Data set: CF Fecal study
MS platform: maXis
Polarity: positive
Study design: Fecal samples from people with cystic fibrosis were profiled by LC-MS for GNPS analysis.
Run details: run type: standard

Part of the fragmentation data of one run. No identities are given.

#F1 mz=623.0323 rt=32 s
123.9977 120
185.9489 167
204.9702 118
206.9799 129
247.9289 202
248.9871 144
274.9363 311
285.9489 244
287.9460 167
289.9436 137
291.9397 276
309.9467 180
331.9561 579
333.9576 176
351.9596 148
373.9624 232
391.9716 127
393.9685 544
395.9655 182
396.9419 156
413.9789 326
415.9763 382
455.9839 394
457.9868 139
475.9948 461
477.9921 663
496.0068 171
540.0060 952
541.0080 276
558.0159 602
623.0335 999

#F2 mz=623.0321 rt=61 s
125.9907 127
169.0020 151
186.9656 159
188.0124 153
232.9209 222
245.9397 142
246.9183 107
248.9779 170
274.9355 128
287.9487 186
289.9435 234
290.9255 106
291.9344 217
292.9306 118
309.9462 166
311.9447 130
329.9569 153
331.9513 307
333.9469 107
351.9612 113
353.9513 125
371.9692 121
373.9621 242
393.9717 366
395.9606 160
413.9701 231
415.9698 200
416.9777 148
455.9862 395
457.9794 132
475.9924 450
477.9863 557
494.0002 122
540.0074 976
558.0226 390
623.0285 999

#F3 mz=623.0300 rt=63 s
125.9922 178
204.9736 99
232.9188 163
246.9202 118
267.9441 102
268.9953 94
269.9373 123
287.9454 316
289.9448 191
311.9475 201
331.9523 381
333.9523 252
334.9528 95
351.9575 239
352.9489 103
353.9538 191
371.9740 149
373.9702 138
393.9756 158
394.0365 125
395.9652 123
413.9780 285
414.9786 104
415.9706 396
416.9594 118
455.9830 394
456.9841 94
457.9772 120
475.9925 443
476.9893 116
477.9902 420
494.0106 112
540.0080 804
541.0124 159
558.0144 268
623.0317 999

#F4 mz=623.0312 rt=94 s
125.9894 139
185.9507 133
232.9231 144
243.9386 179
248.9137 247
268.9897 105
269.9362 155
274.9342 147
287.9493 151
289.9427 352
290.9288 187
292.9251 137
309.0098 96
310.9272 91
311.9480 165
329.9623 93
331.9564 172
333.9475 106
351.9599 161
371.9616 144
373.9651 102
393.9703 664
395.9640 201
411.9749 133
413.9734 269
414.9758 126
415.9719 136
416.9613 125
455.9839 320
475.9926 445
477.9903 469
478.9767 375
540.0067 961
541.0201 143
558.0131 441
623.0295 999

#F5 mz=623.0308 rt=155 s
125.9911 102
186.9570 66
191.9577 75
204.9692 165
228.9629 98
247.9349 89
269.9374 124
271.9542 80
274.9359 148
289.9453 103
290.9288 146
291.9387 108
311.9441 105
331.9516 270
333.9572 88
349.9680 122
351.9631 84
354.9318 94
371.9599 71
393.9706 160
395.9680 78
413.9739 222
415.9729 182
455.9899 305
457.9836 124
475.9929 437
477.9844 418
494.0041 72
540.0031 824
541.0202 139
558.0153 280
623.0295 999

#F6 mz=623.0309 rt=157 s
125.9892 152
243.9412 92
245.9323 192
247.9343 107
269.9333 124
269.9956 105
290.9329 228
309.9492 139
311.0005 101
311.9432 133
330.9332 143
331.9508 244
333.9579 148
349.9625 165
351.9518 165
353.9554 222
373.9625 189
391.9736 98
393.9703 629
395.9614 233
411.9818 149
413.9771 433
414.9822 162
415.9693 189
455.9853 331
457.9768 197
475.9909 447
476.9984 165
477.9906 292
539.8958 148
540.0068 788
540.1102 101
541.0022 161
558.0232 332
559.0311 99
623.0349 999

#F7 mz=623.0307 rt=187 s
125.9939 89
204.9713 191
207.9852 84
228.9731 89
248.9811 154
268.9876 138
269.9368 133
274.9318 88
289.9449 284
290.9308 198
291.9392 205
292.9210 150
309.9529 143
311.9478 114
329.9583 173
331.9543 300
336.9417 153
349.9647 109
351.9616 142
353.9558 126
354.9337 101
371.9728 109
393.9711 413
395.9709 183
413.9776 228
415.9781 169
455.9832 384
457.9806 140
475.9978 218
477.9894 320
478.9892 102
538.0037 142
540.0061 951
558.0170 296
559.0229 90
623.0313 999

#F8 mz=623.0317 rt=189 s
206.9717 225
208.9735 85
244.9292 120
245.9353 238
247.9337 196
265.9498 92
266.9223 135
269.9371 151
274.9294 85
289.9429 112
290.9299 145
292.9196 89
311.9520 87
331.9535 175
333.9459 95
351.9594 132
352.9479 137
354.9445 140
370.9521 89
371.9682 155
373.9630 270
393.9680 184
413.9730 245
414.9754 131
415.9660 293
455.9905 227
475.9918 333
477.9863 249
540.0049 999
540.0786 89
541.0101 249
558.0166 270
559.0154 119
623.0281 726

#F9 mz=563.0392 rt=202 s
156.0100 72
271.0321 87
293.0140 999
294.0160 123
295.0088 112
311.0269 43

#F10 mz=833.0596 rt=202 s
293.0144 999
294.0163 114
295.0103 74
563.0386 124
564.0389 42

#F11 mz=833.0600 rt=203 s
293.0133 999
294.0153 97
295.0105 133
296.0184 49
311.0318 118
563.0402 152
564.0370 70

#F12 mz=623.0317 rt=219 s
125.9924 172
156.0145 230
245.9356 282
254.9269 172
266.9322 260
285.0219 178
287.9422 312
289.9436 391
290.0079 260
307.0015 586
331.9490 178
337.1044 197
337.1400 175
337.2701 673
338.1106 211
349.9741 323
353.9543 282
373.9598 255
391.9728 181
393.9719 681
455.9905 408
457.9750 211
475.9919 282
477.9927 235
494.0062 175
540.0075 999
541.0153 224
558.0151 638
623.0280 892

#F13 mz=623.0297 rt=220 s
212.9154 177
247.9301 108
248.9156 169
269.9313 260
270.9471 169
289.9483 138
290.9300 132
307.0081 208
308.9975 116
311.9491 174
331.9517 150
337.2703 192
349.9629 123
351.9602 208
373.9582 116
391.9640 111
393.9697 203
411.9797 110
413.9792 186
415.9696 191
455.9842 258
475.9962 533
477.9874 479
478.9867 110
540.0032 798
541.0153 187
558.0132 127
559.0194 111
560.0157 121
623.0298 999

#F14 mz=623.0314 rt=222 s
186.9717 257
245.9336 309
248.9803 150
267.9434 237
270.9225 133
274.9381 341
288.9297 160
289.9406 172
290.0045 220
290.9252 249
291.9466 145
311.9461 139
329.9585 181
331.0031 162
331.9504 324
333.9476 216
351.9567 195
352.9429 486
373.9652 220
393.9677 440
411.9705 137
413.9750 204
414.9577 156
415.9707 220
435.9807 235
455.9846 714
456.9930 226
475.9966 401
477.9912 812
494.0026 166
540.0066 999
541.0071 195
558.0109 548
559.0220 156
623.0297 949

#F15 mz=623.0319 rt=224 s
168.0007 209
227.9244 121
227.9614 117
245.9378 164
247.9376 347
252.9201 123
269.9386 159
274.9324 138
285.9500 112
287.9473 323
289.9364 167
290.0035 173
290.9315 159
310.9854 197
329.9611 268
331.9542 274
333.9518 171
352.9549 154
353.9552 162
373.9641 167
391.9677 229
393.9702 449
394.9717 185
395.9693 123
413.9749 256
415.9726 180
455.9884 323
457.9818 167
475.9920 369
477.9870 501
478.9793 135
540.0059 999
541.0196 287
558.0166 235
559.0070 142
623.0320 742

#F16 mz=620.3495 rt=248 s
247.9354 161
268.9859 146
269.9341 139
270.9790 140
291.9373 149
309.9551 130
311.9444 164
329.9629 115
331.9543 159
333.9433 130
351.9590 149
352.9481 151
372.9492 110
391.9786 156
393.9658 562
395.9615 161
413.9776 185
414.9605 154
415.9691 262
455.9838 335
456.9826 163
457.9789 140
475.9893 400
477.9904 440
496.0071 113
540.0087 999
558.0255 237
559.0255 108

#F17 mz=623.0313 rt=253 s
125.9930 237
206.9699 251
227.9899 144
245.9372 197
248.9891 130
252.9311 130
267.9356 170
269.9358 211
270.0014 209
289.9380 251
291.9367 330
292.9274 191
311.9451 158
330.9409 132
331.9545 207
334.9406 199
336.9510 176
351.9548 154
352.9407 193
393.9652 736
394.9712 168
395.9711 195
411.9807 162
413.9738 361
415.9706 343
455.9840 375
457.9804 178
475.9911 345
477.9849 756
494.0013 136
515.8582 138
540.0037 600
558.0227 489
623.0314 999

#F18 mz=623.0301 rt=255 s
125.9901 150
232.9337 161
245.9339 159
289.9371 180
290.9208 189
291.9406 180
309.9515 294
311.0802 400
311.9532 255
329.9530 209
331.9511 441
333.9559 187
351.9562 230
373.9595 196
391.9728 198
393.9782 410
395.9699 193
413.9763 575
416.9575 187
455.9856 435
457.9792 205
475.9966 594
477.0108 161
477.9880 423
494.0110 232
540.0059 999
540.9999 212
558.0116 455
560.0272 159
623.0344 994

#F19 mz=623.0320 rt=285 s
227.9280 137
269.9300 155
274.9333 162
289.9397 180
291.9379 218
331.9517 249
343.1161 244
351.9598 164
353.9530 240
393.9712 280
394.9796 209
413.9756 234
415.9712 385
455.9912 257
457.9765 261
475.9937 327
476.9904 122
477.9862 294
478.9793 242
540.0076 771
541.0162 151
558.0208 213
559.0291 159
623.0322 999

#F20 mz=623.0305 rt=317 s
125.9915 180
243.9418 277
245.9422 349
269.9308 307
289.9428 404
290.9297 263
291.9380 291
331.9503 202
351.9640 421
353.9529 257
393.9698 604
395.9748 246
413.9805 385
415.9700 460
455.9851 343
475.9929 371
477.9893 443
540.0032 512
558.0190 343
623.0299 999

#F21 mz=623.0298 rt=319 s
206.9745 275
228.9778 146
243.9363 161
246.9282 228
269.9431 154
309.9554 246
329.9523 208
331.9525 361
336.9449 213
351.9579 275
393.9692 394
413.9754 320
415.9652 197
455.9840 345
457.9764 240
475.9948 448
477.9877 166
496.0029 197
540.0040 733
541.0162 206
623.0264 999

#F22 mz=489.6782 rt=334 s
268.0972 224
269.0995 52
276.0902 19
298.0733 15
305.0796 47
314.0872 168
315.0864 17
316.0863 20
319.0963 100
320.0995 17
328.1026 376
329.1044 28
333.1122 198
334.1066 18
342.1177 355
343.1211 31
344.1169 19
370.0963 26
388.1075 34
489.6781 999

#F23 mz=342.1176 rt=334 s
158.0939 40
184.1118 43
212.1079 85
240.0682 51
240.1025 54
258.0817 77
268.0973 999
269.1017 152
270.1020 84
276.0905 74
286.1045 132
294.0988 55
314.0872 117
316.0876 70
319.0970 57
328.1002 65
329.1081 53
331.0841 46
333.1128 172
334.0969 69
342.1165 536

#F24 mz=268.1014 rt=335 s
184.1132 500
185.1164 49
212.1081 372
213.1104 35
268.0980 999

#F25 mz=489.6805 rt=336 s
240.0712 18
258.0788 25
268.0975 246
269.1010 49
276.0909 21
305.0802 54
306.0857 16
314.0870 186
315.0882 22
316.0832 32
319.0969 160
320.0986 16
328.1024 357
329.1052 31
333.1129 218
334.1107 19
342.0652 19
342.1177 327
343.1201 44
370.0966 25
388.1057 52
489.6791 999

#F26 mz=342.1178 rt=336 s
184.1123 66
212.1092 58
268.0974 999
269.0998 176
276.0889 49
286.1081 52
314.0901 88
316.0859 44
322.0414 42
328.1050 65
333.1113 155
333.1802 49
342.1159 373

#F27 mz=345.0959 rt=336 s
184.1136 66
212.1066 98
268.0981 999
269.1029 167
286.1109 42
313.1271 45
342.1168 43
343.1152 68
345.0953 358

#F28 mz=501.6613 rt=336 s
268.0976 999
269.0995 213
270.1003 42
286.1057 52
313.1324 44
342.1057 43
345.0954 503
346.0932 400
347.0937 221
378.0703 95
380.0659 71
382.0643 42
394.0640 188
396.0576 122
397.0623 43
398.0586 58

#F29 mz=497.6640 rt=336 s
160.1103 42
186.0893 60
268.0969 999
269.0979 230
286.1053 49
313.1267 75
331.0810 49
340.0975 98
341.0984 754
342.0996 134
345.0945 220
346.1012 51
350.0319 42
370.0750 174
374.0655 75
375.0727 53
378.0697 95
386.0685 173
387.0695 67
394.0718 47
395.0620 44
414.0979 59
497.6580 102

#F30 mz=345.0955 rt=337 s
212.1068 138
213.1133 42
240.1004 41
268.0966 999
269.1010 296
270.1064 76
286.1064 133
287.1085 40
298.0706 44
316.0747 68
322.0433 49
334.1105 47
345.0938 195

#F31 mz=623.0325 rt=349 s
125.9923 141
186.9635 141
247.9321 306
248.9758 169
269.9402 203
289.9451 187
290.0035 233
292.9202 176
331.9501 339
332.9372 174
351.9512 174
393.9667 416
394.9681 156
413.9759 224
415.9734 161
455.9880 293
475.9919 218
477.9847 288
540.0089 871
558.0164 412
602.0276 167
623.0297 999

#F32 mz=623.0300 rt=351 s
229.9194 209
248.9816 152
287.9604 190
289.9385 211
290.9296 204
291.9344 166
331.9514 185
332.9425 225
351.9619 195
353.9619 211
371.9651 161
373.9727 169
393.9638 361
413.9810 261
415.9872 313
455.9859 451
457.9850 254
475.9956 346
477.9869 287
478.9898 197
540.0016 764
558.0163 254
623.0293 999

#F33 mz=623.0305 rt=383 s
246.9268 189
248.9201 196
248.9818 158
267.9430 105
274.9330 130
310.0539 161
311.9722 179
329.9613 161
331.9552 138
393.9700 225
413.9724 136
415.9738 264
416.9661 108
455.9818 251
457.9789 105
475.9894 258
477.9893 297
478.9847 107
540.0084 419
541.0146 141
558.0145 227
623.0321 999

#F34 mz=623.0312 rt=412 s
204.9742 411
274.9366 274
289.9432 208
292.9166 208
331.9526 364
351.9578 256
413.9738 377
455.9918 351
475.9890 570
477.9926 414
540.0056 641
558.0125 417
623.0286 999

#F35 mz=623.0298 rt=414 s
247.9386 214
287.9469 149
289.9446 470
290.9278 187
331.9497 336
333.9444 195
351.9722 214
352.9480 183
354.9370 208
373.9585 180
393.9679 346
413.9727 229
415.9739 170
455.9843 325
457.9869 141
475.9968 416
476.0497 153
477.9992 372
540.0051 548
558.0183 237
623.0336 999

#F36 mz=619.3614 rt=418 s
269.9378 573
309.9518 228
332.9579 386
351.9613 228
393.9674 463
415.9643 282
455.9887 590
475.9932 999
477.9870 660
540.0015 674
558.0168 228
619.3598 734

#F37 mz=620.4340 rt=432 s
248.9192 579
291.9354 487
311.9381 394
316.9497 420
331.9570 651
393.9727 973
415.9699 727
455.9943 615
475.9865 425
477.9845 999
540.0068 819
558.0196 594

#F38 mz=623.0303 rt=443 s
245.9404 323
250.9758 204
289.9447 326
292.9261 183
331.9543 244
351.9630 204
353.9569 212
393.9713 657
394.9696 236
413.9752 207
455.9915 310
475.9943 405
477.9882 922
540.0078 647
541.0038 390
623.0317 999

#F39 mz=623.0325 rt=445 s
125.9923 278
224.9809 251
245.9377 202
290.9233 167
292.9219 157
331.9508 364
333.9527 202
351.9600 347
352.9439 281
393.9746 352
413.9741 251
414.9663 155
415.9677 409
455.9942 182
475.9965 305
477.9928 435
540.0074 802
558.0176 249
623.0322 999

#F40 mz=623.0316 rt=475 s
245.9366 294
270.9377 156
287.9469 230
288.9341 221
290.9341 169
329.9571 145
331.9503 289
333.9515 199
351.9621 217
393.9709 436
415.9710 185
455.9900 224
457.9777 242
475.9905 527
477.9886 210
494.0028 163
540.0067 913
558.0168 312
623.0350 999
